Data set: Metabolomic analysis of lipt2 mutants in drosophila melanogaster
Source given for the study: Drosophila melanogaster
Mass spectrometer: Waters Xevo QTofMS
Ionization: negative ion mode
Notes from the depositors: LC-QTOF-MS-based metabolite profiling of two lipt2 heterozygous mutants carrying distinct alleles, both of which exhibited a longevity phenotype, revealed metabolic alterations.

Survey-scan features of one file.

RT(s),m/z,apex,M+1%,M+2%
675,212.981,1.0e1,-,-
675,384.276,3.0e0,-,-
677,888.901,1.4e1,-,-
677,91.006,9.1e0,-,-
678,105.015,6.0e0,-,-
682,60.015,8.0e0,-,-
682,99.048,4.1e0,-,-
682,209.004,4.1e0,-,-
682,70.949,4.1e0,-,-
682,170.078,3.0e0,-,-
683,87.039,3.0e0,-,-
684,223.018,9.1e0,-,-
684,91.003,6.1e0,-,-
684,72.943,2.0e0,-,-
684,102.955,8.1e0,-,-
684,299.010,5.5e0,-,-
684,90.998,4.1e0,-,-
684,109.042,3.0e0,-,-
685,157.998,6.1e0,-,-
685,121.033,4.1e0,-,-
687,158.987,1.0e1,-,-
689,125.043,7.1e0,-,-
689,70.944,4.1e0,-,-
689,116.976,3.0e0,-,-
689,172.093,2.0e0,-,-
691,188.969,9.1e0,-,-
691,184.098,3.0e0,-,-
691,168.991,6.1e0,-,-
691,141.917,2.0e0,-,-
693,121.027,3.0e0,-,-
696,188.966,1.0e1,-,-
696,91.003,6.1e0,-,-
696,87.045,5.1e0,-,-
697,191.088,5.0e0,-,-
698,70.947,4.1e0,-,-
698,87.039,4.0e0,-,-
699,128.005,7.1e0,-,-
701,128.960,1.5e1,-,-
701,89.025,8.1e0,-,-
701,201.111,4.1e0,-,-
703,201.020,8.1e0,-,-
703,89.021,6.1e0,-,-
703,121.027,3.0e0,-,-
705,155.065,6.1e0,-,-
705,73.026,2.0e0,-,-
706,102.960,7.1e0,-,-
707,60.018,1.3e1,-,-
707,105.019,6.1e0,-,-
708,223.012,9.1e0,-,-
708,116.968,5.1e0,-,-
708,70.948,5.1e0,-,-
708,217.999,4.1e0,-,-
708,72.944,2.0e0,-,-
709,341.119,1.3e1,-,-
710,60.016,8.1e0,-,-
710,143.024,7.2e0,-,-
710,87.045,6.1e0,-,-
710,99.040,4.1e0,-,-
710,169.047,3.2e0,-,-
711,91.006,7.1e0,-,-
711,292.951,2.0e0,-,-
712,212.121,5.1e0,-,-
713,256.120,2.0e0,-,-
714,158.986,1.1e1,-,-
714,70.945,4.1e0,-,-
715,61.017,5.1e0,-,-
715,104.951,2.0e0,-,-
715,128.959,1.5e1,-,-
715,73.031,3.0e0,-,-
716,192.960,3.0e0,-,-
717,218.998,5.1e0,-,-
717,203.990,3.0e0,-,-
718,192.097,2.0e0,-,-
719,102.958,9.1e0,-,-
719,155.073,7.8e0,-,-
720,91.003,6.1e0,-,-
721,218.144,2.0e0,-,-
722,209.167,1.1e1,-,-
723,194.981,2.0e0,-,-
724,60.014,8.1e0,-,-
725,87.043,7.1e0,-,-
725,154.084,5.1e0,-,-
726,105.019,5.1e0,-,-
726,96.964,3.0e0,-,-
728,128.007,8.1e0,-,-
729,223.020,8.1e0,-,-
729,102.955,6.1e0,-,-
729,115.049,2.0e0,-,-
729,89.023,1.2e1,-,-
729,158.985,1.1e1,-,-
729,100.933,5.1e0,-,-
729,143.212,2.0e0,-,-
731,284.997,2.0e0,-,-
731,121.033,4.1e0,-,-
732,168.983,5.1e0,-,-
733,129.091,5.1e0,-,-
733,72.939,4.1e0,-,-
733,87.045,5.1e0,-,-
733,113.982,2.0e0,-,-
734,102.959,7.1e0,-,-
734,116.971,3.0e0,-,-
735,288.176,4.1e0,-,-
736,128.007,8.1e0,-,-
736,141.344,2.0e0,-,-
736,193.085,1.1e1,-,-
738,158.988,8.9e0,-,-
738,96.964,6.1e0,-,-
739,184.097,9.4e0,-,-
739,223.024,8.1e0,-,-
739,73.031,3.0e0,-,-
740,207.154,7.1e0,-,-
740,179.048,7.1e0,-,-
741,191.090,3.0e0,-,-
741,174.105,3.0e0,-,-
742,125.046,5.1e0,-,-
743,202.988,1.3e1,-,-
743,91.004,8.1e0,-,-
744,188.965,6.1e0,-,-
745,223.020,1.0e1,-,-
745,102.959,7.1e0,-,-
745,70.947,4.1e0,-,-
745,72.946,4.1e0,-,-
745,175.101,2.0e0,-,-
745,104.950,4.1e0,-,-
747,202.992,1.2e1,-,-
747,87.045,5.1e0,-,-
747,169.049,5.1e0,-,-
747,182.990,1.0e1,-,-
747,96.960,6.1e0,-,-
747,116.969,4.1e0,-,-
748,157.085,7.1e0,-,-
749,161.083,3.0e0,-,-
749,155.000,3.0e0,-,-
750,155.073,8.1e0,-,-
751,288.174,3.0e0,-,-
752,102.955,7.1e0,-,-
752,158.991,7.3e0,-,-
752,70.950,4.1e0,-,-
753,202.987,1.1e1,-,-
754,168.986,6.1e0,-,-
754,59.982,2.0e0,-,-
754,60.018,1.1e1,-,-
754,87.045,5.1e0,-,-
754,142.765,2.0e0,-,-
755,99.042,2.0e0,-,-
756,89.023,1.4e1,-,-
757,59.849,2.0e0,-,-
757,155.001,2.0e0,-,-
758,60.014,9.0e0,-,-
759,105.015,7.1e0,-,-
759,88.036,3.0e0,-,-
760,128.955,1.5e1,-,-
760,168.997,6.4e0,-,-
761,116.973,7.1e0,-,-
761,105.010,3.3e0,-,-
762,308.139,3.4e0,-,-
763,228.154,1.0e1,-,-
763,61.019,5.1e0,-,-
763,100.932,3.5e0,-,-
764,155.071,9.1e0,-,-
765,223.020,6.1e0,-,-
766,128.001,8.1e0,-,-
766,128.405,3.0e0,-,-
767,89.022,1.4e1,-,-
767,70.946,3.0e0,-,-
767,299.006,3.0e0,-,-
768,105.022,8.1e0,-,-
769,209.005,8.1e0,-,-
770,101.030,8.1e0,-,-
771,60.017,1.0e1,-,-
771,96.968,6.2e0,-,-
771,129.088,5.1e0,-,-
771,115.078,2.0e0,-,-
773,111.080,3.0e0,-,-
774,91.008,1.0e1,-,-
774,115.041,3.0e0,-,-
775,158.994,1.3e1,-,-
776,87.044,8.1e0,-,-
776,99.047,4.1e0,-,-
777,100.933,5.1e0,-,-
778,223.019,9.1e0,-,-
778,511.185,9.1e0,-,-
778,90.998,6.1e0,-,-
779,535.238,4.1e0,-,-
779,144.970,4.1e0,-,-
779,70.948,4.1e0,-,-
780,105.017,7.1e0,-,-
781,102.957,8.3e0,-,-
781,143.995,3.0e0,-,-
782,157.992,1.0e1,-,-
782,155.071,1.2e1,-,-
783,101.022,4.7e0,-,-
785,157.091,6.1e0,-,-
786,135.041,4.1e0,-,-
789,124.045,2.0e0,-,-
789,262.975,3.0e0,-,-
790,171.073,4.1e0,-,-
791,116.971,1.0e1,-,-
791,84.992,2.0e0,-,-
792,61.017,5.1e0,-,-
792,130.948,4.1e0,-,-
792,105.021,7.1e0,-,-
792,170.086,6.1e0,-,-
793,72.944,2.0e0,-,-
794,128.961,1.6e1,-,-
796,128.004,1.0e1,-,-
797,158.988,9.1e0,-,-
797,87.043,5.1e0,-,-
798,223.021,9.4e0,-,-
798,202.992,5.1e0,-,-
798,101.027,4.0e0,-,-
799,272.189,1.3e1,-,-
799,102.958,1.0e1,-,-
799,96.966,8.1e0,-,-
800,225.118,3.0e0,-,-
801,313.219,1.2e1,-,-
801,280.189,8.2e0,-,-
801,155.070,8.1e0,-,-
801,100.934,4.1e0,-,-
801,372.180,2.0e0,-,-
803,168.989,4.1e0,-,-
803,61.022,3.3e0,-,-
804,116.974,7.1e0,-,-
805,223.020,1.0e1,-,-
806,144.981,3.0e0,-,-
806,128.001,5.1e0,-,-
806,154.097,5.1e0,-,-
807,70.945,4.1e0,-,-
808,59.654,2.0e0,-,-
809,217.005,1.5e1,-,-
809,89.025,1.5e1,-,-
809,125.044,8.1e0,-,-
809,91.007,6.1e0,-,-
810,129.097,5.1e0,-,-
810,144.110,3.5e0,-,-
810,60.021,8.1e0,-,-
810,169.054,3.0e0,-,-
811,128.005,9.1e0,-,-
811,87.045,3.0e0,-,-
812,217.010,1.5e1,-,-
813,100.930,5.1e0,-,-
813,99.005,2.0e0,-,-
813,121.034,6.6e0,-,-
813,158.994,6.6e0,-,-
814,157.999,5.1e0,-,-
814,224.977,3.0e0,-,-
815,143.108,1.3e1,-,-
815,209.002,6.1e0,-,-
816,179.049,5.1e0,-,-
817,61.019,6.1e0,-,-
817,96.049,4.1e0,-,-
817,96.962,3.0e0,-,-
817,101.027,3.0e0,-,-
819,201.030,2.0e0,-,-
820,114.065,2.0e0,-,-
821,105.017,7.0e0,-,-
822,156.099,5.1e0,-,-
822,141.238,4.1e0,-,-
822,212.987,3.0e0,-,-
823,158.994,1.2e1,-,-
823,116.974,6.1e0,-,-
823,99.047,5.3e0,-,-
824,306.984,2.0e0,-,-
825,128.004,9.1e0,-,-
826,115.037,4.1e0,-,-
826,111.085,3.2e0,-,-
826,777.322,3.0e0,-,-
827,157.090,8.1e0,-,-
827,59.899,3.0e0,-,-
829,775.284,1.3e1,-,-
830,693.228,7.1e0,-,-
830,703.267,6.1e0,-,-
831,143.022,1.2e1,-,-
832,155.072,1.3e1,-,-
833,90.998,8.1e0,-,-
833,117.016,5.1e0,-,-
834,154.088,5.0e0,-,-
836,129.093,6.1e0,-,-
836,141.245,3.0e0,-,-
836,399.317,1.3e1,-,-
836,191.105,1.1e1,-,-
836,101.933,5.1e0,-,-
836,59.155,4.1e0,-,-
837,338.290,5.1e0,-,-
837,114.059,3.0e0,-,-
837,227.159,2.0e0,-,-
837,422.228,2.0e0,-,-
838,128.008,8.1e0,-,-
838,155.110,5.1e0,-,-
838,200.095,4.2e0,-,-
839,158.992,6.6e0,-,-
839,168.987,4.9e0,-,-
840,297.048,1.2e1,-,-
840,342.232,6.3e0,-,-
840,357.228,5.0e0,-,-
840,162.977,2.0e0,-,-
841,461.235,3.0e0,-,-
843,440.273,6.7e0,-,-
843,209.005,6.1e0,-,-
843,387.199,1.5e1,-,-
843,197.014,2.0e0,-,-
844,96.969,1.0e1,-,-
844,128.960,1.0e1,-,-
844,87.046,9.1e0,-,-
844,193.080,6.6e0,-,-
844,158.989,6.1e0,-,-
844,575.105,4.1e0,-,-
844,255.168,3.0e0,-,-
845,345.198,1.1e1,-,-
845,143.109,1.0e1,-,-
845,337.293,6.1e0,-,-
846,128.005,1.4e1,-,-
847,169.123,1.4e1,-,-
847,60.019,1.1e1,-,-
847,281.134,1.0e1,-,-
847,215.165,9.1e0,-,-
847,143.988,5.5e0,-,-
848,297.216,1.4e1,-,-
848,125.043,1.0e1,-,-
848,120.042,8.1e0,-,-
848,215.165,9.1e0,-,-
849,104.953,5.1e0,-,-
849,156.101,5.1e0,-,-
850,299.210,1.2e1,-,-
850,863.398,1.3e1,-,-
850,96.964,5.1e0,-,-
851,398.315,6.6e0,-,-
851,180.970,3.0e0,-,-
852,143.025,1.3e1,-,-
852,142.972,1.0e1,-,-
853,73.032,8.1e0,-,-
853,125.047,7.1e0,-,-
855,248.976,1.5e1,-,-
856,87.047,6.1e0,-,-
857,70.946,1.2e1,-,-
857,105.018,7.7e0,-,-
860,125.043,8.8e0,-,-
860,101.022,4.1e0,-,-
861,91.005,1.3e1,-,-
861,179.056,6.1e0,-,-
861,113.985,5.1e0,-,-
862,99.047,3.0e0,-,-
862,157.123,6.1e0,-,-
863,142.976,1.1e1,-,-
863,312.231,9.1e0,-,-
863,143.023,9.1e0,-,-
864,293.211,1.0e1,-,-
864,488.198,8.1e0,-,-
865,60.014,1.3e1,-,-
865,357.632,1.1e1,-,-
866,395.234,1.2e1,-,-
866,156.102,1.1e1,-,-
866,61.990,5.1e0,-,-
866,243.191,1.3e1,-,-
866,70.947,7.1e0,-,-
867,87.046,7.1e0,-,-
867,121.030,6.1e0,-,-
869,373.272,9.6e0,-,-
871,501.083,9.6e0,-,-
871,161.913,7.1e0,-,-
871,91.010,6.7e0,-,-
871,116.931,5.1e0,-,-
871,401.138,9.1e0,-,-
871,114.059,6.1e0,-,-
873,143.112,7.0e0,-,-
873,155.074,5.1e0,-,-
874,307.211,7.7e0,-,-
875,436.348,1.5e1,-,-
875,116.931,5.1e0,-,-
876,264.163,1.4e1,-,-
876,125.042,7.1e0,-,-
877,197.005,1.0e1,-,-
878,193.090,6.1e0,-,-
879,128.003,1.2e1,-,-
879,610.317,8.1e0,-,-
879,142.966,5.1e0,-,-
879,115.038,5.0e0,-,-
880,156.993,9.1e0,-,-
884,105.017,8.8e0,-,-
885,405.304,1.5e1,-,-
885,157.084,1.0e1,-,-
885,125.048,7.1e0,-,-
885,354.214,1.1e1,-,-
886,60.019,8.1e0,-,-
886,110.971,6.1e0,-,-
887,102.375,6.1e0,-,-
888,378.271,1.5e1,-,-
888,381.266,1.3e1,-,-
888,121.030,7.1e0,-,-
889,155.069,6.1e0,-,-
890,228.878,1.1e1,-,-
890,68.996,7.1e0,-,-
892,61.990,9.1e0,-,-
892,565.521,1.4e1,-,-
893,847.458,8.6e0,-,-
894,491.350,1.1e1,-,-
896,493.360,1.4e1,-,-
896,323.223,1.4e1,-,-
896,408.272,7.9e0,-,-
896,341.110,8.1e0,-,-
